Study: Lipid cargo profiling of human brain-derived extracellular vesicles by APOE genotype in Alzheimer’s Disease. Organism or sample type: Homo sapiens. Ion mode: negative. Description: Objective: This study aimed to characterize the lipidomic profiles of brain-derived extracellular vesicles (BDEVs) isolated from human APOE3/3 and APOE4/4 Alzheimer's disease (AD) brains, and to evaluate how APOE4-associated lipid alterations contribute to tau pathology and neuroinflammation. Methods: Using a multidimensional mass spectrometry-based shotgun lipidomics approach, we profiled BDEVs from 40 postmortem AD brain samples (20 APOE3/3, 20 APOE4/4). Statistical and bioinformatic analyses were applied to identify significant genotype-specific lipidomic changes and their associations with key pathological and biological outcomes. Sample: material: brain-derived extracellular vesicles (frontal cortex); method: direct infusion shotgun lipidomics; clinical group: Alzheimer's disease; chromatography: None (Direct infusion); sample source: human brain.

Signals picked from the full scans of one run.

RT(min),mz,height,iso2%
0.03,611.098,5.4e5,25
0.03,671.270,5.3e6,-
0.03,674.270,6.1e5,-
0.03,640.349,1.6e5,-
0.04,682.593,4.7e5,-
0.04,793.602,2.2e5,-
0.04,767.568,2.0e5,-
0.04,792.534,1.8e5,-
0.04,767.522,1.5e5,27
0.04,679.509,1.3e5,-
0.05,600.515,1.9e6,31
0.05,836.539,6.9e5,-
0.05,628.546,5.1e5,-
0.05,598.499,4.6e5,-
0.05,630.542,1.7e5,-
0.05,737.540,1.7e5,-
0.05,629.493,1.6e5,-
0.05,785.556,1.6e5,-
0.05,698.289,1.3e5,-
0.07,603.515,2.6e5,-
0.07,683.596,2.3e5,-
0.07,701.515,1.8e5,-
0.08,629.548,1.7e5,-
0.08,747.501,1.2e5,-
0.09,684.589,1.3e5,-
0.10,840.577,1.4e5,-
0.51,575.316,4.6e5,-
0.51,837.553,1.4e5,-
0.51,689.478,1.3e5,-
0.51,973.788,3.5e5,-
0.51,717.510,2.0e5,-
0.51,577.353,1.5e5,-
0.51,603.477,1.4e5,-
0.54,788.829,1.5e5,-
0.54,577.313,1.4e5,-
0.55,691.442,1.4e5,-
0.56,633.400,1.9e5,-
0.57,624.975,1.9e5,-
0.57,645.390,1.4e5,-
0.57,840.577,1.3e5,-
0.64,608.964,2.5e5,-
0.64,575.358,2.2e5,-
0.64,992.928,1.9e5,-
0.64,563.373,2.2e5,-
0.64,558.967,1.7e5,-
0.65,571.353,2.4e5,-
0.65,576.320,1.9e5,-
0.65,606.968,1.3e5,-
0.65,706.441,1.2e5,-
0.76,676.872,2.3e5,-
0.78,573.333,4.3e5,-
0.78,876.940,2.3e5,-
0.78,947.777,1.8e5,-
0.78,669.460,1.8e5,-
0.78,758.955,1.6e5,-
0.78,654.967,1.3e5,-
0.78,611.963,1.3e5,-
0.78,661.386,1.3e5,-
0.85,742.864,1.3e5,-
0.98,892.621,2.9e5,-
0.98,936.845,2.2e5,-
0.98,916.658,2.2e5,-
0.98,845.650,1.8e5,-
0.98,801.604,1.7e5,-
0.98,700.530,1.4e5,-
0.98,848.639,1.3e5,-
0.98,675.462,1.3e5,-
0.98,742.864,1.2e5,-
0.99,627.562,5.4e5,-
0.99,984.830,3.4e5,-
0.99,883.537,3.0e5,-
0.99,574.978,2.1e5,-
0.99,617.358,1.9e5,-
0.99,759.557,1.7e5,-
0.99,773.536,1.6e5,-
0.99,920.927,1.6e5,-
0.99,602.328,1.5e5,-
0.99,854.937,1.4e5,-
0.99,615.380,1.4e5,-
0.99,720.941,2.5e5,-
0.99,676.871,2.0e5,-
0.99,934.946,1.6e5,-
0.99,734.958,1.5e5,-
0.99,886.925,1.5e5,-
0.99,758.938,1.4e5,-
1.02,560.963,1.1e6,-
1.02,826.943,9.6e5,-
1.02,670.961,9.6e5,-
1.02,710.954,7.1e5,-
1.02,821.859,7.1e5,-
1.02,860.945,4.8e5,-
1.02,870.949,4.6e5,-
1.02,936.942,4.3e5,-
1.02,687.863,4.1e5,-
1.02,645.956,3.9e5,-
1.02,642.966,3.8e5,-
1.02,892.934,3.6e5,-
1.02,902.843,3.3e5,-
1.02,768.959,3.1e5,-
1.02,585.436,2.7e5,-
1.02,708.958,2.6e5,-
1.02,576.974,2.5e5,-
1.02,642.949,2.5e5,-
1.02,692.963,2.4e5,-
1.02,854.851,2.1e5,-
1.02,794.953,2.1e5,-
1.02,834.952,1.9e5,-
1.02,988.847,1.8e5,-
1.02,590.973,1.7e5,-
1.02,626.971,1.6e5,-
1.02,656.946,1.6e5,-
1.02,602.973,1.5e5,-
1.02,587.869,1.3e5,-
1.03,914.846,2.4e5,-
1.03,588.960,1.5e5,-
1.04,690.967,1.5e5,-
1.08,557.337,4.3e5,-
1.08,802.849,2.8e5,-
1.08,842.937,2.6e5,-
1.08,636.863,2.1e5,-
1.09,786.854,1.5e7,-
1.09,886.848,1.3e7,-
1.09,852.846,1.1e7,-
1.09,952.839,1.1e7,2
1.09,986.841,7.2e6,-
1.09,820.856,4.6e6,-
1.09,752.852,4.0e6,-
1.09,720.862,3.9e6,-
1.09,686.860,3.2e6,-
1.09,918.838,2.9e6,-
1.09,660.957,2.0e6,-
1.09,760.951,1.2e6,-
1.09,726.949,1.2e6,-
1.09,586.866,1.2e6,-
1.09,610.959,1.0e6,-
1.09,594.965,1.0e6,-
1.09,818.844,9.0e5,-
1.09,770.955,7.7e5,-
1.09,626.954,7.4e5,-
1.09,676.952,6.7e5,-
1.09,694.958,6.4e5,-
1.09,570.967,6.3e5,-
1.09,836.947,5.4e5,-
1.09,576.957,5.0e5,-
1.09,644.962,4.7e5,-
1.09,776.946,4.6e5,-
1.09,592.969,4.3e5,-
1.09,572.502,4.1e5,-
1.09,652.858,3.5e5,-
1.09,573.496,3.2e5,-
1.09,668.966,3.2e5,-
1.09,705.437,3.1e5,-
1.09,692.946,3.1e5,-
1.09,654.950,2.7e5,-
1.09,620.964,2.5e5,-
1.09,810.948,2.4e5,-
1.09,970.944,2.4e5,-
1.09,601.364,2.2e5,-
1.09,972.837,2.2e5,-
1.09,658.961,2.2e5,-
1.09,585.436,2.0e5,-
1.09,702.967,2.0e5,-
1.09,804.958,1.9e5,-
1.09,636.959,1.9e5,-
1.09,744.956,1.8e5,-
1.09,703.495,1.7e5,-
1.09,790.942,1.7e5,-
1.09,756.940,1.6e5,-
1.09,640.970,1.6e5,-
1.09,724.952,1.5e5,-
1.09,629.493,1.4e5,-
1.09,621.342,1.3e5,-
1.09,574.336,1.3e5,-
1.09,948.781,1.3e5,-
1.09,808.952,1.2e5,-
1.09,649.374,1.2e5,-
1.10,836.851,3.3e5,-
1.10,773.573,2.9e5,26
1.10,731.526,2.3e5,-
1.10,587.309,2.2e5,-
1.10,745.542,2.1e5,-
1.10,717.510,2.0e5,-
1.10,902.938,1.8e5,-
1.10,903.646,1.7e5,-
1.10,691.422,1.7e5,-
1.10,602.531,1.5e5,-
1.10,629.559,1.5e5,-
1.10,924.771,1.5e5,-
1.10,817.582,1.3e5,-
1.10,554.972,1.3e5,-
1.10,761.519,1.3e5,-
1.12,566.956,1.9e5,-
1.12,770.859,1.6e5,-
1.12,670.865,1.5e5,-
1.12,938.837,1.3e5,-
1.17,709.946,1.4e5,-
1.19,788.547,3.6e6,-
1.19,599.531,1.3e6,-
1.19,886.557,1.3e6,-
1.19,600.515,1.2e6,30
1.19,571.499,1.2e6,-
1.19,888.627,9.5e5,-
1.19,795.553,8.5e5,-
1.19,768.534,7.0e5,-
1.19,627.562,6.0e5,-
1.19,904.622,5.5e5,-
1.19,906.638,5.4e5,-
1.19,765.571,5.3e5,-
1.19,601.325,4.1e5,-
1.19,926.937,3.9e5,-
1.19,810.532,3.7e5,-
1.19,573.496,3.7e5,-
1.19,902.643,3.4e5,-
1.19,839.566,3.2e5,-
1.19,628.546,3.0e5,-
1.19,816.579,3.0e5,-
1.19,747.521,2.4e5,-
1.19,844.646,2.4e5,-
1.19,598.499,2.3e5,31
1.19,797.550,2.2e5,-
1.19,754.944,2.2e5,-
1.19,654.950,2.2e5,-
1.19,766.519,1.9e5,-
1.19,784.552,1.7e5,-
1.19,775.551,1.7e5,-
1.19,818.491,1.7e5,-
1.19,816.534,1.6e5,-
1.19,689.478,1.6e5,-
1.19,636.959,1.5e5,-
1.19,742.960,1.5e5,-
1.19,863.568,1.5e5,-
1.19,982.852,1.5e5,-
1.19,577.353,1.4e5,-
1.19,958.773,1.4e5,-
1.19,932.653,1.3e5,-
1.19,823.585,1.3e5,-
1.19,861.645,1.3e5,-
1.19,707.434,1.3e5,-
1.19,727.952,2.0e5,-
1.29,586.498,1.3e5,-
1.30,592.951,2.1e5,-
1.30,857.521,2.0e5,-
1.30,760.515,1.8e5,-
1.30,818.491,1.3e5,-
1.31,672.273,6.1e5,-
1.31,673.265,5.2e5,-
1.31,919.841,4.9e5,-
1.31,792.940,4.5e5,-
1.31,921.853,3.8e5,-
1.31,704.963,3.6e5,-
1.31,742.943,3.0e5,-
1.31,705.437,2.8e5,-
1.31,788.859,2.2e5,-
1.31,585.436,1.9e5,-
1.31,676.872,1.9e5,-
1.31,827.946,1.9e5,-
1.31,654.950,1.9e5,-
1.31,669.460,1.8e5,-
1.31,717.510,1.6e5,-
1.31,973.787,1.6e5,-
1.31,654.966,1.5e5,-
1.31,561.966,1.5e5,-
1.31,674.972,1.5e5,-
1.31,960.940,1.5e5,-
1.31,819.847,1.3e5,-
1.31,615.380,1.2e5,-
1.35,888.626,6.5e5,-
1.35,904.621,3.6e5,-
1.35,601.517,3.4e5,-
1.35,906.637,2.8e5,-
1.35,822.581,2.5e5,-
1.35,754.943,1.8e5,-
1.35,947.777,1.5e5,-
1.35,706.441,1.3e5,-
1.36,796.545,3.7e5,-
1.36,573.496,2.8e5,-
1.36,601.527,2.7e5,-
1.36,750.546,2.4e5,-
1.36,790.540,2.0e5,-
1.36,844.646,2.0e5,-
1.36,766.574,1.9e5,-
1.36,731.526,1.7e5,-
1.36,726.546,1.7e5,-
1.36,770.530,1.6e5,-
1.36,916.658,1.3e5,-
1.36,766.518,1.3e5,-
1.42,885.553,1.4e6,19
1.42,599.530,1.2e6,20
1.42,794.550,1.1e6,27
1.42,571.499,1.0e6,27
1.42,600.514,9.0e5,24
1.42,888.626,5.2e5,-
1.42,768.959,4.5e5,-
1.42,692.946,4.4e5,-
1.42,768.534,4.3e5,-
1.42,627.562,4.0e5,-
1.42,654.950,3.3e5,-
1.42,765.570,3.2e5,-
1.42,575.316,3.2e5,-
1.42,754.944,3.2e5,-
1.42,906.638,3.1e5,-
1.42,705.437,2.9e5,-
1.42,790.539,2.6e5,-
1.42,904.621,2.6e5,-
1.42,820.935,2.5e5,-
1.42,720.941,2.4e5,-
1.42,773.573,2.4e5,-
1.42,868.954,2.2e5,-
1.42,834.952,2.1e5,-
1.42,628.546,2.0e5,-
1.42,920.928,2.0e5,-
1.42,682.593,2.0e5,-
1.42,766.541,1.9e5,-
1.42,860.641,1.9e5,-
1.42,934.946,1.9e5,-
1.42,822.582,1.8e5,-
1.42,902.642,1.8e5,-
1.42,750.546,1.7e5,-
1.42,857.521,1.7e5,-
1.42,734.958,1.7e5,-
1.42,844.646,1.6e5,-
1.42,731.526,1.6e5,-
1.42,588.960,1.6e5,-
1.42,745.541,1.5e5,-
1.42,726.546,1.5e5,-
1.42,816.579,1.5e5,-
1.42,703.494,1.4e5,-
1.42,717.510,1.4e5,-
1.42,814.563,1.3e5,-
1.42,691.422,1.3e5,-
1.42,747.521,1.3e5,-
1.42,774.548,1.3e5,-
1.46,797.550,1.7e5,-
1.47,676.871,2.3e5,-
1.47,742.864,1.4e5,-
1.48,628.546,2.2e5,-
1.48,766.519,1.8e5,-
1.48,770.530,1.8e5,-
1.49,571.499,1.1e6,-
1.49,600.514,9.3e5,31
1.49,888.626,6.9e5,-
1.49,673.265,5.0e5,-
1.49,627.562,4.8e5,-
1.49,860.945,4.7e5,-
1.49,601.324,4.0e5,-
1.49,573.496,3.3e5,-
1.49,705.437,3.1e5,-
1.49,906.638,2.9e5,-
1.49,902.642,2.4e5,24
1.49,954.845,2.4e5,-
1.49,682.593,2.4e5,-
1.49,598.499,2.1e5,-
1.49,587.309,2.1e5,-
1.49,669.460,1.8e5,-
1.49,862.657,1.8e5,-
1.49,808.552,1.4e5,-
1.49,784.552,1.4e5,-
1.49,776.866,1.3e5,-
1.49,974.791,1.3e5,-
1.50,952.839,1.1e7,-
1.50,852.845,1.1e7,-
1.50,986.841,7.4e6,-
1.50,820.856,4.6e6,-
1.50,788.547,3.2e6,8
1.50,920.850,2.3e6,-
1.50,834.532,2.2e6,16
1.50,885.552,1.9e6,15
1.50,671.269,1.9e6,-
1.50,599.530,1.3e6,26
1.50,786.532,6.9e5,-
1.50,836.947,6.3e5,-
1.50,710.954,6.2e5,-
1.50,721.865,5.9e5,-
1.50,919.841,5.5e5,-
1.50,753.855,4.9e5,-
1.50,904.621,4.4e5,-
1.50,926.937,4.1e5,-
1.50,573.332,3.9e5,-
1.50,796.545,3.9e5,-
1.50,620.964,3.0e5,-
1.50,645.956,2.9e5,-
1.50,766.541,2.7e5,-
1.50,992.928,2.6e5,-
1.50,860.641,2.5e5,-
1.50,571.353,2.4e5,-
1.50,822.582,2.3e5,-
1.50,876.940,2.3e5,-
1.50,868.953,2.3e5,-
1.50,692.963,2.3e5,-
1.50,563.373,2.3e5,-
1.50,883.537,2.2e5,-
1.50,727.952,2.2e5,-
1.50,914.846,2.1e5,-
1.50,892.622,2.1e5,-
1.50,658.961,2.0e5,-
1.50,708.958,2.0e5,-
1.50,960.940,2.0e5,-
1.50,745.541,1.9e5,-
1.50,801.604,1.9e5,-
1.50,747.520,1.9e5,-
